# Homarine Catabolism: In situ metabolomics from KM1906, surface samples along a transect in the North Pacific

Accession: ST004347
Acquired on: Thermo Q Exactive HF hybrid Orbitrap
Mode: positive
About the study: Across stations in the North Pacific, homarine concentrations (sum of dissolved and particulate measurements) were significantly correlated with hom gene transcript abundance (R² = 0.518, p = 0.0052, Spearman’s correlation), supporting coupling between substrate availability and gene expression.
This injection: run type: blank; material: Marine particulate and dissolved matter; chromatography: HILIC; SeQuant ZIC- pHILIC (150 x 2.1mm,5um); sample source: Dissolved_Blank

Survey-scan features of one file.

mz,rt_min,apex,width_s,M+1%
160.023,3.68,2.4e4,18,-
313.969,3.68,2.3e4,9,-
548.039,3.68,2.1e4,10,-
246.243,3.68,1.8e4,45,-
230.085,3.68,1.6e4,10,-
194.997,3.68,1.6e4,4,-
571.113,3.68,1.6e4,5,-
117.068,3.70,4.8e4,18,-
536.166,3.70,3.2e4,20,-
521.359,3.70,2.0e4,35,-
143.107,3.70,2.0e4,19,-
183.102,3.70,1.9e4,49,-
152.128,3.70,1.8e4,92,-
196.170,3.70,1.8e4,13,-
175.050,3.70,1.8e4,29,-
71.050,3.70,1.8e4,48,-
153.077,3.70,1.7e4,10,-
240.232,3.70,1.6e4,14,-
316.285,3.70,1.6e4,15,-
125.037,3.70,1.6e4,15,-
100.072,3.70,1.4e4,7,-
84.045,3.71,4.8e4,26,-
84.058,3.71,2.9e4,32,-
207.090,3.71,2.5e4,29,-
334.311,3.71,1.8e4,61,-
127.050,3.71,1.6e4,13,-
81.071,3.71,1.5e4,10,-
629.893,3.71,1.5e4,7,-
153.127,3.71,1.5e4,6,-
390.010,3.73,2.4e4,6,-
318.300,3.73,1.9e4,46,-
88.096,3.73,1.9e4,58,-
239.149,3.73,1.7e4,11,-
284.295,3.73,1.6e4,10,-
231.134,3.74,3.9e4,23,-
453.405,3.74,3.7e4,26,-
102.055,3.74,3.0e4,24,-
71.069,3.74,2.7e4,31,-
185.154,3.74,1.9e4,12,-
198.149,3.74,1.9e4,20,-
105.034,3.74,1.8e4,41,-
111.044,3.74,1.8e4,27,-
315.301,3.76,3.6e4,111,-
125.096,3.76,2.4e4,62,-
154.123,3.76,1.7e4,17,-
169.086,3.76,1.5e4,17,-
227.294,3.77,2.2e4,48,-
425.267,3.77,1.9e4,99,-
112.112,3.77,1.4e4,36,-
322.910,3.79,2.8e4,16,-
117.041,3.79,2.6e4,18,-
273.254,3.79,2.0e4,22,-
126.092,3.79,1.9e4,25,-
166.086,3.79,1.8e4,31,-
157.086,3.79,1.6e4,5,-
174.149,3.79,1.5e4,28,-
136.039,3.80,2.3e4,19,-
437.346,3.80,1.8e4,37,-
230.065,3.80,1.7e4,46,-
258.279,3.80,1.5e4,9,-
401.887,3.82,2.2e4,27,-
469.939,3.82,1.9e4,14,-
200.128,3.82,1.9e4,12,-
288.253,3.82,1.6e4,16,-
139.075,3.82,1.6e4,78,-
160.097,3.83,3.8e4,73,-
391.961,3.83,3.1e4,45,-
98.084,3.83,1.9e4,32,-
150.128,3.85,1.7e4,10,-
227.212,3.85,1.6e4,93,-
306.181,3.85,1.5e4,18,-
159.999,3.87,4.7e4,21,-
148.039,3.87,1.7e4,37,-
342.203,3.87,1.5e4,7,-
213.094,3.87,1.5e4,48,-
355.934,3.87,1.4e4,8,-
230.248,3.88,6.1e4,236,-
493.328,3.88,2.3e4,135,-
255.075,3.88,1.8e4,7,-
162.055,3.88,1.8e4,22,-
173.129,3.88,1.5e4,9,-
96.056,3.90,3.5e4,17,-
165.066,3.90,2.6e4,26,-
115.076,3.90,2.2e4,29,-
60.058,3.90,2.2e4,96,-
109.065,3.90,1.7e4,52,-
106.066,3.91,1.9e4,22,-
126.128,3.91,1.7e4,20,-
208.155,3.91,1.6e4,23,-
126.044,3.91,1.5e4,13,-
358.234,3.91,1.5e4,16,-
111.067,3.93,2.6e4,8,-
85.051,3.93,1.8e4,21,-
228.123,3.93,1.6e4,9,-
108.045,3.93,1.5e4,20,-
171.102,3.93,1.5e4,12,-
129.066,3.94,5.1e4,29,-
73.040,3.94,1.7e4,12,-
340.348,3.94,1.5e4,15,-
84.057,3.96,2.3e4,50,-
